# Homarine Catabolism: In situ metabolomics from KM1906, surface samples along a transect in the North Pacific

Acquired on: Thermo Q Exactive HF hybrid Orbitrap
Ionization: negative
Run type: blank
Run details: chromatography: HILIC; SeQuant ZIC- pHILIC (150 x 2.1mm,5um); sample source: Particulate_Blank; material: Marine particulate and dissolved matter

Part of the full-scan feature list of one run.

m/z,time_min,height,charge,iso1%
116.024,12.30,8.5e4,-,-
201.078,12.30,8.3e4,-,-
96.008,12.30,8.2e4,-,-
133.040,12.30,7.6e4,-,-
146.035,12.30,7.2e4,-,-
111.019,12.30,6.8e4,-,-
119.024,12.30,6.7e4,-,-
91.029,12.31,4.5e5,-,-
171.067,12.31,2.8e5,-,-
121.051,12.31,2.5e5,-,-
134.035,12.31,2.5e5,-,-
131.035,12.31,2.4e5,-,-
122.035,12.31,2.0e5,-,-
162.066,12.31,1.6e5,-,-
93.008,12.31,1.6e5,-,-
189.077,12.31,1.3e5,-,-
121.040,12.31,1.1e5,-,-
173.083,12.31,1.1e5,-,-
198.078,12.31,9.6e4,-,-
146.071,12.31,8.8e4,-,-
160.051,12.31,8.6e4,-,-
137.035,12.31,7.1e4,-,-
174.078,12.31,4.7e4,-,-
123.961,12.31,4.7e4,-,-
130.040,12.33,2.2e5,-,-
123.055,12.33,2.1e5,-,-
175.062,12.33,1.9e5,-,-
110.035,12.33,1.4e5,-,-
147.067,12.33,1.4e5,-,-
119.060,12.33,5.7e4,-,-
133.051,12.34,1.8e5,-,-
202.073,12.34,7.3e4,-,-
66.008,12.36,1.4e5,-,-
124.051,12.36,1.4e5,-,-
144.056,12.36,1.2e5,-,-
108.019,12.36,1.2e5,-,-
90.009,12.36,1.2e5,-,-
138.066,12.36,1.2e5,-,-
156.056,12.36,7.3e4,-,-
325.184,12.36,7.0e4,-,-
97.040,12.36,6.9e4,-,-
212.937,12.36,6.8e4,-,-
142.962,12.36,6.0e4,-,-
193.972,12.39,7.9e4,-,-
109.941,12.39,6.1e4,-,-
164.939,12.39,6.1e4,-,-
166.927,12.39,5.4e4,-,-
80.011,12.42,9.0e4,-,-
347.003,12.42,6.7e4,-,-
115.003,12.43,7.4e4,-,-
103.039,12.43,6.1e4,-,-
71.013,12.45,5.6e4,-,-
215.082,12.45,5.3e4,-,-
391.123,12.47,7.5e4,-,-
129.018,12.48,7.8e4,-,-
341.109,12.48,5.4e4,-,-
375.119,12.50,2.4e5,-,-
389.126,12.50,1.6e5,-,-
120.037,12.50,6.6e4,-,-
352.146,12.51,3.7e5,-,-
214.081,12.51,3.6e5,-,-
101.023,12.51,1.4e5,-,-
102.026,12.51,6.6e4,-,-
355.153,12.51,6.2e4,-,-
154.968,12.51,4.8e4,-,-
77.053,12.53,2.8e5,-,-
433.109,12.53,6.9e4,-,-
222.929,12.53,6.5e4,-,-
157.997,12.53,5.6e4,-,-
164.939,12.53,4.9e4,-,-
90.009,12.54,9.3e4,-,-
157.086,12.54,5.6e4,-,-
146.024,12.56,8.1e4,-,-
147.029,12.60,2.2e5,-,-
61.017,12.60,1.7e5,-,-
214.933,12.60,5.7e4,-,-
123.019,12.60,5.3e4,-,-
65.013,12.62,2.2e5,-,-
66.009,12.62,1.6e5,-,-
97.040,12.62,5.5e4,-,-
173.082,12.62,5.3e4,-,-
145.051,12.63,4.3e5,-,-
120.056,12.63,2.8e5,-,-
171.067,12.63,2.3e5,-,-
163.062,12.63,2.0e5,-,-
148.051,12.63,1.7e5,-,-
122.035,12.63,1.7e5,-,-
159.067,12.63,1.5e5,-,-
146.071,12.63,8.5e4,-,-
172.062,12.63,8.4e4,-,-
187.062,12.63,7.9e4,-,-
116.024,12.63,6.5e4,-,-
198.078,12.63,6.5e4,-,-
108.056,12.63,6.1e4,-,-
125.035,12.63,5.4e4,-,-
74.024,12.63,5.0e4,-,-
80.916,12.66,3.6e5,-,-
78.918,12.66,3.2e5,-,-
108.936,12.66,1.6e5,-,-
145.013,12.66,1.2e5,-,-
61.017,12.69,3.5e5,-,-
61.001,12.69,2.1e5,-,-
174.974,12.69,8.2e4,-,-
143.070,12.69,6.4e4,-,-
283.630,12.69,5.5e4,-,-
230.967,12.69,4.7e4,-,-
137.940,12.71,1.4e5,-,-
141.000,12.72,2.2e5,-,-
95.975,12.72,6.1e4,-,-
145.051,12.74,4.1e5,-,-
175.062,12.74,1.5e5,-,-
63.999,12.74,1.1e5,-,-
198.078,12.74,1.0e5,-,-
146.071,12.74,8.5e4,-,-
99.019,12.74,8.2e4,-,-
161.046,12.74,5.2e4,-,-
171.015,12.75,3.2e5,-,-
187.062,12.77,8.5e4,-,-
131.035,12.78,2.3e5,-,-
157.051,12.78,2.2e5,-,-
190.073,12.78,7.9e4,-,-
116.024,12.78,7.5e4,-,-
177.077,12.78,6.8e4,-,-
112.998,12.78,6.7e4,-,-
157.997,12.78,6.6e4,-,-
160.051,12.78,5.8e4,-,-
135.035,12.78,5.3e4,-,-
159.067,12.81,1.2e5,-,-
90.009,12.81,9.7e4,-,-
164.939,12.81,8.4e4,-,-
172.062,12.81,8.1e4,-,-
170.027,12.81,5.1e4,-,-
168.836,12.83,6.4e4,-,-
144.056,12.84,1.1e5,-,-
133.040,12.84,8.6e4,-,-
264.943,12.84,5.6e4,-,-
63.961,12.84,4.7e4,-,-
195.947,12.86,5.8e4,-,-
91.029,12.87,4.4e5,-,-
68.013,12.87,3.1e5,-,-
136.051,12.87,2.9e5,-,-
65.013,12.87,2.8e5,-,-
82.040,12.87,2.0e5,-,-
122.035,12.87,1.8e5,-,-
65.997,12.87,1.5e5,-,-
108.019,12.87,1.2e5,-,-
149.046,12.87,1.1e5,-,-
138.066,12.87,9.5e4,-,-
137.035,12.87,8.1e4,-,-
121.040,12.87,7.9e4,-,-
99.019,12.87,7.5e4,-,-
74.024,12.87,7.1e4,-,-
286.912,12.87,5.3e4,-,-
61.001,12.89,2.8e5,-,-
82.029,12.89,2.3e5,-,-
227.058,12.89,1.4e5,-,-
61.017,12.89,1.3e5,-,-
283.638,12.89,7.1e4,-,-
125.035,12.89,6.9e4,-,-
172.006,12.89,6.0e4,-,-
135.960,12.90,1.0e5,-,-
136.957,12.92,1.3e5,-,-
135.970,12.92,6.8e4,-,-
173.977,12.92,5.5e4,-,-
212.937,12.92,4.7e4,-,-
249.970,12.93,8.3e4,-,-
188.954,12.93,6.3e4,-,-
257.947,12.93,4.9e4,-,-
146.024,12.95,5.9e4,-,-
138.913,12.95,5.3e4,-,-
96.976,12.96,4.5e5,-,-
157.000,12.96,7.2e4,-,-
103.039,12.96,5.0e4,-,-
181.014,12.96,5.0e4,-,-
61.001,12.98,2.0e5,-,-
75.007,12.98,1.2e5,-,-
325.185,12.99,7.5e4,-,-
61.036,13.01,6.1e4,-,-
214.081,13.02,3.8e5,-,-
228.070,13.02,1.0e5,-,-
115.003,13.04,9.4e4,-,-
66.008,13.04,7.6e4,-,-
135.035,13.04,4.8e4,-,-
157.997,13.05,8.0e4,-,-
337.906,13.05,7.4e4,-,-
170.832,13.07,6.2e4,-,-
211.277,13.08,1.2e5,-,-
212.876,13.08,1.1e5,-,-
222.929,13.08,9.7e4,-,-
150.950,13.08,6.8e4,-,-
63.961,13.10,5.7e4,-,-
140.965,13.13,3.3e5,-,-
311.169,13.13,7.0e4,-,-
135.982,13.14,1.0e5,-,-
180.957,13.14,5.7e4,-,-
143.070,13.17,7.4e4,-,-
103.002,13.19,2.7e5,-,-
95.975,13.19,6.5e4,-,-
249.970,13.19,6.3e4,-,-
61.017,13.20,3.0e5,-,-
220.944,13.20,5.7e4,-,-
112.998,13.22,6.6e4,-,-
172.006,13.22,5.4e4,-,-
90.009,13.22,5.3e4,-,-
93.017,13.23,4.8e4,-,-
83.024,13.25,4.5e5,-,-
133.013,13.25,3.3e5,-,-
91.029,13.25,3.3e5,-,-
145.051,13.25,2.7e5,-,-
68.013,13.25,2.1e5,-,-
92.024,13.25,1.9e5,-,-
131.035,13.25,1.9e5,-,-
65.013,13.25,1.8e5,-,-
82.029,13.25,1.7e5,-,-
120.056,13.25,1.7e5,-,-
134.035,13.25,1.5e5,-,-
133.051,13.25,1.4e5,-,-
157.051,13.25,1.4e5,-,-
122.035,13.25,1.4e5,-,-
65.997,13.25,1.1e5,-,-
81.044,13.25,1.0e5,-,-
186.078,13.25,9.6e4,-,-
237.124,13.25,8.2e4,-,-
162.066,13.25,7.9e4,-,-
142.980,13.25,7.9e4,-,-
138.066,13.25,7.8e4,-,-
93.008,13.25,7.8e4,-,-
165.040,13.25,6.7e4,-,-
124.022,13.25,4.8e4,-,-
152.985,13.27,1.7e5,-,-
272.924,13.27,8.2e4,-,-
346.872,13.27,5.6e4,-,-
203.935,13.27,5.3e4,-,-
135.035,13.28,6.6e4,-,-
155.946,13.28,6.5e4,-,-
206.163,13.28,6.3e4,-,-
168.836,13.28,5.7e4,-,-
114.935,13.28,5.5e4,-,-
134.984,13.28,5.1e4,-,-
123.975,13.28,4.9e4,-,-
212.132,13.30,1.1e5,-,-
207.953,13.31,1.2e5,-,-
95.975,13.31,5.1e4,-,-
205.159,13.33,3.1e5,-,-
195.947,13.33,6.9e4,-,-
283.630,13.33,5.3e4,-,-
232.931,13.33,5.3e4,-,-
212.018,13.34,1.3e5,-,-
250.922,13.37,5.4e4,-,-
61.001,13.39,1.3e5,-,-
136.978,13.39,6.8e4,-,-
311.169,13.39,5.8e4,-,-
141.965,13.40,5.5e4,-,-
111.055,13.42,6.4e4,-,-
116.927,13.45,2.5e5,-,-
208.949,13.45,1.2e5,-,-
102.055,13.45,5.5e4,-,-
80.916,13.46,2.3e5,-,-
172.976,13.46,1.8e5,-,-
164.939,13.46,6.5e4,-,-
86.024,13.51,1.2e5,-,-
93.008,13.51,6.4e4,-,-
100.039,13.51,5.2e4,-,-
170.027,13.51,5.1e4,-,-
157.086,13.51,4.5e4,-,-
165.040,13.52,5.1e4,-,-
154.946,13.54,4.5e5,-,-
91.029,13.54,3.1e5,-,-
145.051,13.54,2.8e5,-,-
163.062,13.54,2.0e5,-,-
130.040,13.54,1.9e5,-,-
105.045,13.54,1.7e5,-,-
82.029,13.54,1.4e5,-,-
81.045,13.54,1.3e5,-,-
256.947,13.54,1.1e5,-,-
121.040,13.54,9.9e4,-,-
90.009,13.54,7.8e4,-,-
177.077,13.54,6.2e4,-,-
198.078,13.54,5.4e4,-,-
144.056,13.55,6.6e4,-,-
114.018,13.55,6.4e4,-,-
211.912,13.57,1.9e5,-,-
61.017,13.57,1.6e5,-,-
263.912,13.57,6.7e4,-,-
108.936,13.57,6.6e4,-,-
61.001,13.58,2.7e5,-,-
157.000,13.58,6.2e4,-,-
138.913,13.60,7.3e4,-,-
96.976,13.64,4.1e5,-,-
156.942,13.64,1.8e5,-,-
180.957,13.64,9.1e4,-,-
188.954,13.64,5.8e4,-,-
103.039,13.64,5.2e4,-,-
258.944,13.64,5.1e4,-,-
112.998,13.66,5.4e4,-,-
63.961,13.67,4.5e4,-,-
325.184,13.69,7.4e4,-,-
173.977,13.69,4.8e4,-,-
237.124,13.70,7.9e4,-,-
227.201,13.70,5.2e4,-,-
71.013,13.70,5.1e4,-,-
337.906,13.70,4.9e4,-,-
149.046,13.73,8.1e4,-,-
81.045,13.75,1.3e5,-,-
157.997,13.75,6.3e4,-,-
135.970,13.75,5.5e4,-,-
107.024,13.76,1.2e5,-,-
137.035,13.76,7.1e4,-,-
116.927,13.78,2.3e5,-,-
108.019,13.79,8.3e4,-,-
157.051,13.81,2.7e5,-,-
105.045,13.81,2.6e5,-,-
121.051,13.81,2.4e5,-,-
186.078,13.81,1.7e5,-,-
147.067,13.81,1.5e5,-,-
172.062,13.81,1.3e5,-,-
121.039,13.81,9.0e4,-,-
74.023,13.81,6.4e4,-,-
98.966,13.82,2.3e5,-,-
252.921,13.82,1.4e5,-,-
195.905,13.82,7.4e4,-,-
82.029,13.84,1.7e5,-,-
210.908,13.85,2.8e5,-,-
61.998,13.85,1.8e5,-,-
150.066,13.85,1.8e5,-,-
162.066,13.85,1.4e5,-,-
91.029,13.87,4.1e5,-,-
214.917,13.87,3.9e5,-,-
75.008,13.87,1.4e5,-,-
158.007,13.88,4.6e5,-,-
256.877,13.88,4.1e5,-,-
143.107,13.88,3.0e5,-,-
157.122,13.93,4.3e5,-,-
124.004,14.26,4.0e5,-,-
194.977,14.30,3.8e5,-,-
527.825,14.35,3.5e5,-,-
218.905,14.36,4.2e5,-,-
143.107,14.41,4.0e5,-,-
95.975,14.49,2.4e5,-,-
61.001,14.52,3.8e5,-,-
61.017,14.52,3.0e5,-,-
211.912,14.52,3.0e5,-,-
87.044,14.54,3.8e5,-,-
227.036,14.54,2.2e5,-,-
129.091,14.54,2.0e5,-,-
154.905,14.54,1.5e5,-,-
68.013,14.56,3.2e5,-,-
115.075,14.57,4.0e5,-,-
205.159,14.57,3.4e5,-,-
121.028,14.57,2.5e5,-,-
352.812,14.60,2.1e5,-,-
214.917,14.63,3.4e5,-,-
166.054,14.63,1.4e5,-,-
128.034,14.66,1.3e5,-,-
284.268,14.66,1.2e5,-,-
148.112,14.66,1.1e5,-,-
218.944,14.68,1.4e5,-,-
333.838,14.68,1.2e5,-,-
176.932,14.69,3.5e5,-,-
320.827,14.69,1.5e5,-,-
253.914,14.69,1.4e5,-,-
456.783,14.69,8.9e4,-,-
210.908,14.71,3.6e5,-,-
96.712,14.71,1.7e5,-,-
212.876,14.71,1.4e5,-,-
200.986,14.71,1.3e5,-,-
95.024,14.71,1.0e5,-,-
314.829,14.71,8.7e4,-,-
96.008,14.71,6.6e4,-,-
270.925,14.72,3.5e5,-,-
61.115,14.72,1.5e5,-,-
211.277,14.72,1.4e5,-,-
296.922,14.72,8.5e4,-,-
214.081,14.74,4.1e5,-,-
348.903,14.74,2.1e5,-,-
249.977,14.74,1.7e5,-,-
398.805,14.74,1.6e5,-,-
254.911,14.74,1.4e5,-,-
330.892,14.74,1.4e5,-,-
111.055,14.74,9.0e4,-,-
131.035,14.75,1.6e5,-,-
90.009,14.75,1.4e5,-,-
93.008,14.75,1.1e5,-,-
107.024,14.75,1.1e5,-,-
162.066,14.75,9.2e4,-,-
121.051,14.78,2.0e5,-,-
130.040,14.78,1.9e5,-,-
123.055,14.78,1.5e5,-,-
94.963,14.78,1.1e5,-,-
212.240,14.78,9.7e4,-,-
146.071,14.78,9.5e4,-,-
125.035,14.80,6.6e4,-,-
138.019,14.81,9.1e4,-,-
190.918,14.81,8.1e4,-,-
147.067,14.81,7.7e4,-,-
336.846,14.83,6.6e4,-,-
234.923,14.83,5.6e4,-,-
254.919,14.84,9.6e4,-,-
145.051,14.86,2.9e5,-,-
120.056,14.86,2.5e5,-,-
